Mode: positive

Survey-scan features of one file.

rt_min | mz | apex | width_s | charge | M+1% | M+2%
15.54 | 524.483 | 5.9e1 | 16 | 1 | 48 | -
15.56 | 538.497 | 6.3e1 | 28 | - | - | -
15.58 | 140.997 | 7.9e1 | 10 | - | - | -
15.58 | 243.876 | 6.1e1 | 7 | - | - | -
15.58 | 562.493 | 6.0e1 | 20 | - | - | -
15.64 | 799.465 | 2.3e2 | 11 | 1 | 60 | -
15.64 | 507.231 | 7.6e1 | 12 | 1 | 27 | -
15.64 | 594.542 | 6.1e1 | 8 | - | - | -
15.65 | 552.509 | 6.9e1 | 12 | - | - | -
15.65 | 564.507 | 6.4e1 | 21 | - | - | -
15.66 | 578.517 | 6.2e1 | 8 | - | - | -
15.68 | 552.514 | 6.5e1 | 4 | - | - | -
15.68 | 620.564 | 6.1e1 | 4 | - | - | -
15.68 | 794.509 | 5.9e1 | 11 | 1 | 60 | -
15.69 | 590.521 | 6.8e1 | 13 | - | - | -
15.69 | 566.520 | 7.4e1 | 6 | - | - | -
15.71 | 636.589 | 5.9e1 | 10 | - | - | -
15.72 | 580.535 | 6.2e1 | 18 | - | - | -
15.73 | 606.553 | 6.1e1 | 24 | - | - | -
15.75 | 566.526 | 7.1e1 | 5 | - | - | -
15.75 | 576.511 | 6.0e1 | 12 | - | - | -
15.75 | 552.501 | 6.9e1 | 4 | - | - | -
15.80 | 594.550 | 6.6e1 | 13 | - | - | -
15.80 | 554.522 | 5.9e1 | 10 | - | - | -
15.81 | 552.508 | 7.2e1 | 4 | - | - | -
15.84 | 550.494 | 6.7e1 | 50 | - | - | -
15.85 | 566.519 | 7.6e1 | 7 | - | - | -
15.87 | 590.517 | 7.2e1 | 8 | - | - | -
15.90 | 580.535 | 8.1e1 | 35 | - | - | -
15.90 | 608.563 | 6.8e1 | 13 | - | - | -
15.90 | 576.503 | 6.1e1 | 29 | - | - | -
15.90 | 441.283 | 6.0e1 | 7 | - | - | -
15.91 | 144.985 | 7.0e1 | 97 | - | - | -
15.91 | 552.513 | 6.4e1 | 3 | - | - | -
15.92 | 620.556 | 6.8e1 | 17 | - | - | -
15.92 | 538.489 | 6.0e1 | 5 | - | - | -
15.92 | 618.541 | 5.9e1 | 8 | - | - | -
15.93 | 566.529 | 6.7e1 | 5 | - | - | -
15.94 | 932.556 | 9.6e1 | 6 | - | - | -
15.95 | 566.520 | 8.3e1 | 31 | - | - | -
15.95 | 592.526 | 7.3e1 | 5 | - | - | -
15.95 | 636.593 | 6.5e1 | 4 | - | - | -
15.96 | 606.545 | 7.9e1 | 17 | - | - | -
15.96 | 554.523 | 6.4e1 | 16 | - | - | -
15.96 | 582.543 | 5.9e1 | 4 | - | - | -
15.97 | 441.290 | 7.8e1 | 6 | - | - | -
15.97 | 622.574 | 7.0e1 | 8 | - | - | -
15.97 | 568.532 | 5.9e1 | 14 | - | - | -
15.98 | 937.501 | 4.9e2 | 10 | 1 | 59 | 21
15.98 | 932.545 | 8.6e1 | 5 | 1 | 68 | -
15.99 | 552.507 | 6.7e1 | 34 | - | - | -
16.01 | 284.283 | 1.1e2 | 5 | 1 | 25 | -
16.01 | 648.581 | 6.4e1 | 4 | - | - | -
16.02 | 634.573 | 6.9e1 | 46 | - | - | -
16.03 | 564.506 | 7.2e1 | 22 | 1 | 51 | -
16.04 | 600.370 | 6.9e1 | 4 | - | - | -
16.04 | 599.371 | 6.6e1 | 5 | - | - | -
16.04 | 397.269 | 6.4e1 | 11 | - | - | -
16.05 | 632.561 | 7.6e1 | 13 | - | - | -
16.06 | 536.479 | 6.9e1 | 32 | - | - | -
16.07 | 310.293 | 5.5e2 | 6 | 1 | 25 | -
16.07 | 367.265 | 8.0e1 | 4 | - | - | -
16.08 | 604.532 | 7.3e1 | 39 | - | - | -
16.08 | 576.504 | 6.3e1 | 32 | - | - | -
16.09 | 608.554 | 7.1e1 | 8 | - | - | -
16.09 | 568.541 | 6.7e1 | 9 | - | - | -
16.09 | 618.547 | 6.5e1 | 27 | - | - | -
16.10 | 620.565 | 6.6e1 | 23 | 1 | 64 | -
16.11 | 660.595 | 6.3e1 | 7 | - | - | -
16.13 | 606.545 | 6.9e1 | 5 | - | - | -
16.13 | 594.544 | 6.9e1 | 7 | - | - | -
16.16 | 608.566 | 7.2e1 | 17 | - | - | -
16.16 | 596.565 | 7.0e1 | 6 | - | - | -
16.16 | 568.531 | 6.8e1 | 10 | - | - | -
16.16 | 564.501 | 6.2e1 | 7 | - | - | -
16.16 | 582.552 | 6.1e1 | 10 | - | - | -
16.18 | 592.535 | 8.8e1 | 23 | - | - | -
16.18 | 630.544 | 6.0e1 | 14 | - | - | -
16.21 | 578.523 | 8.2e1 | 39 | - | - | -
16.22 | 336.309 | 1.5e2 | 4 | - | - | -
16.24 | 582.546 | 6.0e1 | 10 | - | - | -
16.24 | 632.564 | 6.3e1 | 12 | - | - | -
16.25 | 594.550 | 7.7e1 | 40 | - | - | -
16.26 | 604.527 | 6.4e1 | 3 | - | - | -
16.27 | 620.556 | 7.6e1 | 5 | - | - | -
16.27 | 590.509 | 6.4e1 | 6 | - | - | -
16.29 | 578.521 | 7.4e1 | 7 | - | - | -
16.30 | 633.103 | 1.6e2 | 3 | - | - | -
16.30 | 634.108 | 1.2e2 | 4 | - | - | -
16.30 | 608.561 | 8.1e1 | 21 | - | - | -
16.30 | 606.545 | 7.7e1 | 8 | - | - | -
16.30 | 635.098 | 8.1e1 | 3 | 1 | 38 | -
16.30 | 662.603 | 6.2e1 | 28 | - | - | -
16.31 | 636.589 | 6.3e1 | 28 | - | - | -
16.32 | 604.529 | 6.9e1 | 31 | 1 | 60 | -
16.32 | 650.611 | 6.3e1 | 4 | - | - | -
16.34 | 568.539 | 7.6e1 | 6 | - | - | -
16.35 | 101.075 | 1.4e2 | 76 | - | - | -
16.40 | 538.494 | 5.8e1 | 25 | - | - | -
16.42 | 620.556 | 7.5e1 | 13 | - | - | -
16.42 | 592.526 | 6.8e1 | 6 | - | - | -
16.42 | 568.535 | 5.8e1 | 4 | - | - | -
16.43 | 564.508 | 6.9e1 | 16 | - | - | -
16.45 | 596.552 | 6.1e1 | 4 | - | - | -
16.46 | 592.536 | 6.5e1 | 5 | - | - | -
16.50 | 618.539 | 6.2e1 | 6 | - | - | -
16.51 | 606.546 | 8.0e1 | 20 | 1 | 55 | -
16.51 | 226.946 | 6.1e1 | 21 | - | - | -
16.52 | 622.573 | 6.8e1 | 27 | 1 | 61 | -
16.53 | 632.562 | 5.9e1 | 4 | - | - | -
16.54 | 634.576 | 6.3e1 | 11 | - | - | -
16.58 | 592.532 | 7.0e1 | 4 | - | - | -
16.58 | 578.522 | 6.2e1 | 5 | - | - | -
16.61 | 620.564 | 7.3e1 | 6 | - | - | -
16.62 | 594.540 | 6.4e1 | 7 | - | - | -
16.65 | 648.595 | 6.1e1 | 6 | - | - | -
16.67 | 578.512 | 7.1e1 | 9 | - | - | -
16.68 | 608.570 | 6.8e1 | 4 | - | - | -
16.69 | 413.239 | 1.1e3 | 4 | 1 | 32 | -
16.69 | 391.262 | 3.6e2 | 4 | 1 | 27 | -
16.69 | 803.470 | 2.6e2 | 3 | 1 | 50 | -
16.70 | 149.025 | 1.1e2 | 3 | - | - | -
16.70 | 436.317 | 6.6e1 | 4 | - | - | -
16.70 | 552.510 | 5.9e1 | 10 | - | - | -
16.71 | 610.140 | 1.0e2 | 6 | - | - | -
16.71 | 611.143 | 7.0e1 | 5 | - | - | -
16.73 | 393.273 | 2.8e2 | 4 | 1 | 25 | -
16.73 | 664.606 | 6.2e1 | 4 | - | - | -
16.75 | 611.134 | 6.6e1 | 8 | - | - | -
16.77 | 226.947 | 6.3e1 | 16 | - | - | -
16.78 | 606.540 | 7.8e1 | 7 | - | - | -
16.79 | 594.551 | 7.5e1 | 10 | - | - | -
16.79 | 646.575 | 6.7e1 | 17 | - | - | -
16.79 | 265.955 | 6.6e1 | 19 | - | - | -
16.80 | 648.570 | 7.9e1 | 3 | - | - | -
16.83 | 566.522 | 6.5e1 | 4 | - | - | -
16.83 | 582.550 | 6.1e1 | 3 | - | - | -
16.84 | 636.584 | 7.3e1 | 11 | - | - | -
16.85 | 638.588 | 6.8e1 | 8 | - | - | -
16.87 | 592.525 | 8.1e1 | 5 | - | - | -
16.87 | 622.571 | 7.6e1 | 18 | - | - | -
16.89 | 650.599 | 6.4e1 | 2 | - | - | -
16.90 | 638.601 | 6.1e1 | 6 | - | - | -
16.91 | 594.545 | 6.8e1 | 6 | - | - | -
16.92 | 536.130 | 9.3e1 | 6 | 1 | 53 | 52
16.92 | 634.571 | 7.2e1 | 19 | - | - | -
16.92 | 662.599 | 6.6e1 | 11 | - | - | -
16.93 | 582.538 | 7.1e1 | 3 | 1 | 44 | -
16.93 | 552.507 | 6.1e1 | 8 | - | - | -
16.95 | 226.947 | 8.2e1 | 12 | - | - | -
16.95 | 650.588 | 6.4e1 | 2 | - | - | -
16.96 | 582.553 | 7.0e1 | 10 | - | - | -
16.96 | 606.553 | 6.9e1 | 5 | - | - | -
16.97 | 622.580 | 7.8e1 | 6 | - | - | -
16.97 | 648.583 | 6.9e1 | 9 | - | - | -
16.97 | 568.534 | 5.9e1 | 4 | - | - | -
16.98 | 620.560 | 8.5e1 | 23 | - | - | -
16.99 | 610.572 | 6.2e1 | 4 | - | - | -
17.01 | 957.469 | 1.8e2 | 5 | 1 | 57 | -
17.01 | 958.486 | 1.0e2 | 4 | - | - | -
17.05 | 338.295 | 2.6e3 | 2 | - | - | -
17.05 | 339.315 | 1.9e3 | 2 | - | - | -
17.05 | 675.619 | 4.6e2 | 3 | 1 | 57 | 17
17.05 | 340.338 | 4.1e2 | 4 | - | - | -
17.05 | 250.168 | 3.7e2 | 4 | 1 | 18 | -
17.05 | 321.298 | 3.1e2 | 4 | - | - | -
17.05 | 338.857 | 3.1e2 | 2 | - | - | -
17.05 | 406.301 | 1.3e2 | 4 | - | - | -
17.05 | 954.532 | 9.5e1 | 7 | - | - | -
17.05 | 338.763 | 8.4e1 | 4 | - | - | -
17.05 | 339.877 | 5.9e1 | 4 | - | - | -
17.06 | 959.484 | 7.2e2 | 8 | 1 | 63 | 22
17.06 | 228.189 | 1.1e2 | 4 | - | - | -
17.06 | 360.308 | 1.0e2 | 4 | - | - | -
17.06 | 1027.466 | 6.6e1 | 6 | - | - | -
17.06 | 312.310 | 1.4e2 | 4 | 1 | 27 | -
17.06 | 568.529 | 7.6e1 | 5 | - | - | -
17.06 | 893.401 | 7.6e1 | 4 | - | - | -
17.06 | 955.509 | 6.3e1 | 8 | - | - | -
17.07 | 933.430 | 1.3e2 | 5 | 1 | 55 | -
17.08 | 893.411 | 9.8e1 | 4 | - | - | -
17.08 | 226.945 | 8.6e1 | 3 | - | - | -
17.08 | 853.380 | 6.9e1 | 8 | 1 | 56 | -
17.10 | 594.543 | 9.0e1 | 6 | - | - | -
17.10 | 662.598 | 8.6e1 | 6 | - | - | -
17.10 | 624.600 | 6.1e1 | 5 | - | - | -
17.11 | 933.438 | 1.2e2 | 7 | - | - | -
17.11 | 608.558 | 1.1e2 | 49 | - | - | -
17.11 | 580.528 | 1.0e2 | 4 | - | - | -
17.11 | 582.546 | 7.6e1 | 8 | - | - | -
17.11 | 399.279 | 6.0e1 | 4 | - | - | -
17.12 | 618.543 | 9.4e1 | 10 | 1 | 52 | -
17.12 | 604.527 | 8.0e1 | 18 | - | - | -
17.12 | 674.605 | 5.8e1 | 11 | - | - | -
17.12 | 634.578 | 9.6e1 | 7 | - | - | -
17.12 | 646.569 | 7.9e1 | 13 | - | - | -
17.12 | 630.547 | 6.4e1 | 4 | - | - | -
17.12 | 158.962 | 6.2e1 | 6 | - | - | -
17.12 | 674.591 | 6.2e1 | 7 | - | - | -
17.13 | 606.544 | 9.7e1 | 20 | - | - | -
17.13 | 564.510 | 8.3e1 | 8 | - | - | -
17.13 | 664.615 | 7.7e1 | 13 | - | - | -
17.13 | 576.495 | 6.9e1 | 4 | - | - | -
17.13 | 590.519 | 6.9e1 | 13 | - | - | -
17.13 | 443.296 | 6.2e1 | 5 | - | - | -
17.14 | 441.270 | 3.1e2 | 15 | 1 | 32 | -
17.14 | 552.506 | 8.5e1 | 36 | - | - | -
17.14 | 652.605 | 7.3e1 | 5 | - | - | -
17.14 | 633.558 | 6.3e1 | 7 | - | - | -
17.14 | 568.540 | 6.0e1 | 8 | - | - | -
17.15 | 622.578 | 9.9e1 | 11 | - | - | -
17.15 | 658.567 | 6.0e1 | 11 | - | - | -
17.15 | 588.503 | 5.8e1 | 16 | - | - | -
17.17 | 620.559 | 1.1e2 | 42 | - | - | -
17.17 | 618.551 | 9.0e1 | 8 | - | - | -
17.17 | 554.524 | 6.8e1 | 15 | - | - | -
17.17 | 706.639 | 6.4e1 | 6 | - | - | -
17.17 | 413.249 | 6.2e1 | 8 | - | - | -
17.17 | 419.289 | 1.5e2 | 12 | - | - | -
17.17 | 607.544 | 6.7e1 | 21 | - | - | -
17.17 | 538.495 | 6.3e1 | 11 | - | - | -
17.18 | 590.515 | 8.2e1 | 21 | - | - | -
17.19 | 630.530 | 7.9e1 | 6 | - | - | -
17.20 | 552.513 | 7.9e1 | 5 | - | - | -
17.20 | 609.557 | 7.2e1 | 5 | - | - | -
17.21 | 592.522 | 9.5e1 | 5 | - | - | -
17.21 | 616.530 | 6.7e1 | 15 | - | - | -
17.21 | 538.485 | 6.4e1 | 6 | - | - | -
17.21 | 421.305 | 6.1e1 | 6 | - | - | -
17.21 | 605.518 | 6.0e1 | 6 | - | - | -
17.22 | 578.517 | 9.6e1 | 42 | - | - | -
17.22 | 646.576 | 8.6e1 | 3 | - | - | -
17.22 | 443.299 | 7.7e1 | 4 | - | - | -
17.22 | 593.526 | 6.0e1 | 20 | - | - | -
17.23 | 648.590 | 8.5e1 | 17 | - | - | -
17.23 | 662.596 | 7.8e1 | 13 | - | - | -
17.23 | 582.548 | 7.7e1 | 39 | - | - | -
17.23 | 605.525 | 6.2e1 | 16 | - | - | -
17.23 | 580.535 | 9.5e1 | 16 | - | - | -
17.23 | 602.515 | 7.1e1 | 10 | - | - | -
17.23 | 554.517 | 7.0e1 | 6 | - | - | -
17.23 | 633.549 | 6.1e1 | 7 | - | - | -
17.24 | 594.549 | 1.0e2 | 28 | - | - | -
17.24 | 399.285 | 8.2e1 | 5 | - | - | -
17.24 | 595.544 | 6.1e1 | 10 | - | - | -
17.25 | 624.585 | 9.0e1 | 10 | - | - | -
17.25 | 580.526 | 8.8e1 | 6 | - | - | -
17.25 | 678.612 | 8.1e1 | 7 | - | - | -
17.26 | 636.588 | 9.6e1 | 20 | - | - | -
17.26 | 634.567 | 8.8e1 | 6 | - | - | -
17.26 | 610.573 | 8.5e1 | 13 | - | - | -
17.26 | 704.632 | 6.5e1 | 12 | - | - | -
17.26 | 581.528 | 5.8e1 | 19 | - | - | -
17.27 | 443.304 | 7.4e1 | 4 | - | - | -
17.27 | 562.484 | 6.5e1 | 11 | - | - | -
17.28 | 622.568 | 9.4e1 | 10 | - | - | -
17.28 | 550.488 | 6.9e1 | 18 | - | - | -
17.28 | 685.380 | 2.3e2 | 6 | 1 | 58 | -
17.28 | 764.473 | 2.1e2 | 6 | 1 | 52 | -
17.28 | 708.456 | 1.6e2 | 5 | 1 | 51 | 22
17.29 | 750.458 | 3.8e2 | 6 | 1 | 51 | 19
17.29 | 636.581 | 1.0e2 | 16 | - | - | -
17.29 | 663.405 | 7.1e1 | 5 | 1 | 51 | -
17.29 | 694.437 | 5.9e1 | 5 | - | - | -
17.31 | 660.582 | 8.7e1 | 30 | - | - | -
17.31 | 676.618 | 6.3e1 | 7 | - | - | -
17.32 | 646.564 | 8.4e1 | 13 | - | - | -
17.34 | 562.494 | 7.1e1 | 4 | - | - | -
17.34 | 624.576 | 6.7e1 | 4 | - | - | -
17.34 | 634.566 | 8.8e1 | 5 | - | - | -
17.34 | 676.602 | 7.5e1 | 4 | 1 | 53 | -
17.34 | 430.888 | 6.6e1 | 9 | - | - | -
17.35 | 421.305 | 9.8e1 | 6 | - | - | -
17.36 | 621.384 | 4.9e2 | 16 | 1 | 35 | 11
17.36 | 596.557 | 9.2e1 | 22 | - | - | -
17.37 | 622.580 | 9.7e1 | 10 | - | - | -
17.37 | 692.634 | 5.9e1 | 6 | - | - | -
17.38 | 592.529 | 9.8e1 | 19 | - | - | -
17.38 | 631.529 | 5.9e1 | 4 | - | - | -
17.39 | 650.598 | 9.4e1 | 30 | - | - | -
17.39 | 579.511 | 6.0e1 | 5 | - | - | -
17.39 | 624.590 | 8.4e1 | 10 | - | - | -
17.39 | 638.588 | 6.9e1 | 6 | - | - | -
17.39 | 666.606 | 6.9e1 | 5 | - | - | -
17.40 | 604.531 | 9.8e1 | 22 | - | - | -
17.40 | 605.530 | 6.4e1 | 10 | - | - | -
17.40 | 633.551 | 6.2e1 | 6 | - | - | -
17.41 | 634.574 | 9.7e1 | 5 | - | - | -
17.41 | 610.580 | 7.4e1 | 10 | - | - | -
17.41 | 652.595 | 7.0e1 | 4 | - | - | -
17.41 | 678.611 | 6.8e1 | 3 | - | - | -
17.41 | 674.600 | 6.4e1 | 13 | - | - | -
17.42 | 580.531 | 1.1e2 | 20 | - | - | -
17.42 | 618.543 | 9.3e1 | 29 | - | - | -
17.42 | 538.489 | 6.7e1 | 16 | - | - | -
17.43 | 775.466 | 1.6e2 | 4 | 1 | 49 | -
17.43 | 664.611 | 8.0e1 | 8 | - | - | -
17.44 | 606.547 | 9.8e1 | 19 | - | - | -
17.44 | 648.583 | 9.5e1 | 11 | 1 | 58 | -
17.45 | 632.553 | 8.5e1 | 5 | - | - | -
17.45 | 616.517 | 7.4e1 | 5 | - | - | -
17.45 | 588.498 | 6.1e1 | 8 | - | - | -
17.45 | 568.534 | 6.9e1 | 20 | 1 | 39 | -
17.45 | 602.512 | 6.7e1 | 17 | - | - | -
17.45 | 607.545 | 6.3e1 | 6 | - | - | -
17.45 | 688.610 | 6.3e1 | 7 | - | - | -
17.48 | 692.638 | 6.0e1 | 6 | - | - | -
17.49 | 1573.889 | 5.9e1 | 2 | - | - | -
17.50 | 797.447 | 6.0e3 | 3 | 1 | 44 | 14
17.50 | 771.399 | 6.9e2 | 3 | 1 | 47 | 14
17.50 | 792.494 | 5.4e2 | 3 | - | - | -
17.50 | 731.373 | 4.4e2 | 3 | - | - | -
17.50 | 821.470 | 4.2e2 | 5 | 1 | 42 | 15
17.50 | 691.346 | 4.0e2 | 3 | 1 | 36 | -
17.50 | 865.431 | 3.8e2 | 4 | 1 | 51 | -
17.50 | 753.337 | 2.1e2 | 3 | - | - | -
17.50 | 833.395 | 1.2e2 | 4 | - | - | -
17.50 | 813.422 | 1.1e2 | 4 | - | - | -
17.50 | 725.350 | 8.5e1 | 4 | - | - | -
17.50 | 765.381 | 7.6e1 | 3 | - | - | -
17.50 | 794.372 | 7.1e1 | 3 | - | - | -
17.50 | 1001.399 | 6.8e1 | 3 | - | - | -
17.50 | 707.332 | 5.9e1 | 3 | - | - | -
17.50 | 1221.630 | 5.8e1 | 6 | - | - | -
17.50 | 1021.552 | 1.6e2 | 5 | 1 | 64 | -
17.50 | 613.444 | 1.5e2 | 4 | - | - | -
17.50 | 566.521 | 9.1e1 | 40 | - | - | -
17.50 | 794.503 | 9.0e1 | 4 | - | - | -
17.50 | 1022.546 | 8.7e1 | 5 | - | - | -
17.52 | 564.504 | 8.6e1 | 40 | - | - | -
17.52 | 672.586 | 6.1e1 | 15 | - | - | -
17.52 | 633.559 | 5.9e1 | 10 | - | - | -
17.53 | 594.547 | 1.0e2 | 22 | - | - | -
17.53 | 634.571 | 1.0e2 | 20 | - | - | -
17.53 | 688.600 | 7.1e1 | 4 | - | - | -
17.53 | 540.510 | 6.0e1 | 26 | - | - | -
17.54 | 578.518 | 8.3e1 | 9 | - | - | -
17.54 | 610.570 | 8.2e1 | 9 | - | - | -
17.54 | 632.546 | 7.7e1 | 4 | - | - | -
17.54 | 616.530 | 6.7e1 | 18 | - | - | -
17.54 | 680.629 | 6.1e1 | 5 | - | - | -
17.54 | 652.614 | 5.9e1 | 5 | - | - | -
17.55 | 590.512 | 7.9e1 | 13 | - | - | -
17.55 | 630.536 | 7.5e1 | 15 | - | - | -
17.55 | 538.494 | 6.2e1 | 12 | - | - | -
17.56 | 576.498 | 7.7e1 | 5 | - | - | -
17.56 | 676.613 | 7.5e1 | 3 | - | - | -
17.56 | 554.524 | 6.2e1 | 4 | - | - | -
17.56 | 692.620 | 5.9e1 | 6 | - | - | -
17.56 | 622.565 | 1.1e2 | 6 | - | - | -
17.57 | 606.542 | 9.6e1 | 17 | - | - | -
17.57 | 550.484 | 5.8e1 | 14 | - | - | -
17.59 | 201.229 | 6.5e1 | 3 | - | - | -
17.60 | 100.115 | 1.9e2 | 3 | - | - | -
17.61 | 171.183 | 3.4e2 | 4 | 1 | 14 | -
17.61 | 146.981 | 1.6e2 | 5 | - | - | -
17.61 | 103.961 | 1.1e2 | 6 | - | - | -
17.61 | 638.594 | 6.7e1 | 4 | - | - | -
17.63 | 265.954 | 1.3e2 | 18 | - | - | -
17.63 | 734.712 | 8.3e1 | 3 | - | - | -
17.65 | 644.543 | 6.7e1 | 4 | - | - | -
17.66 | 566.847 | 1.6e2 | 12 | - | - | -
17.66 | 469.892 | 7.9e1 | 6 | - | - | -
17.66 | 552.495 | 6.0e1 | 5 | - | - | -
17.67 | 226.945 | 3.4e2 | 12 | - | - | -
17.67 | 362.908 | 1.6e2 | 11 | - | - | -
17.67 | 809.791 | 5.8e1 | 9 | - | - | -
17.67 | 430.887 | 2.7e2 | 12 | - | - | -
17.67 | 770.785 | 1.3e2 | 11 | - | - | -
17.67 | 838.766 | 1.2e2 | 11 | - | - | -
17.67 | 906.740 | 1.1e2 | 9 | - | - | -
17.68 | 634.827 | 1.7e2 | 10 | - | - | -
17.68 | 974.733 | 7.6e1 | 9 | - | - | -
17.68 | 741.808 | 7.1e1 | 8 | - | - | -
17.68 | 605.855 | 6.1e1 | 11 | - | - | -
17.69 | 158.965 | 1.8e2 | 15 | - | - | -
17.69 | 702.806 | 1.6e2 | 8 | - | - | -
17.69 | 877.766 | 6.2e1 | 7 | - | - | -
17.69 | 1042.709 | 6.2e1 | 8 | - | - | -
17.70 | 498.866 | 1.5e2 | 11 | - | - | -
17.70 | 646.562 | 7.9e1 | 13 | - | - | -
17.71 | 652.596 | 5.9e1 | 7 | - | - | -
17.72 | 429.347 | 1.1e2 | 4 | 1 | 40 | -
17.72 | 537.874 | 6.2e1 | 9 | - | - | -
17.72 | 401.914 | 5.9e1 | 8 | - | - | -
17.72 | 673.836 | 5.9e1 | 5 | - | - | -
17.72 | 610.570 | 7.2e1 | 8 | - | - | -
17.72 | 734.725 | 6.1e1 | 9 | - | - | -
17.73 | 676.596 | 7.2e1 | 5 | - | - | -
17.74 | 632.556 | 8.5e1 | 12 | - | - | -
17.74 | 469.896 | 8.0e1 | 5 | - | - | -
17.75 | 622.574 | 9.7e1 | 13 | - | - | -
17.76 | 552.504 | 6.2e1 | 5 | - | - | -
17.76 | 638.600 | 6.0e1 | 6 | - | - | -
17.77 | 664.608 | 8.2e1 | 10 | - | - | -
17.77 | 604.532 | 7.6e1 | 5 | - | - | -
17.77 | 676.613 | 7.4e1 | 4 | - | - | -
17.77 | 660.579 | 6.5e1 | 5 | - | - | -
17.77 | 688.598 | 5.9e1 | 7 | - | - | -
17.78 | 580.534 | 8.4e1 | 12 | - | - | -
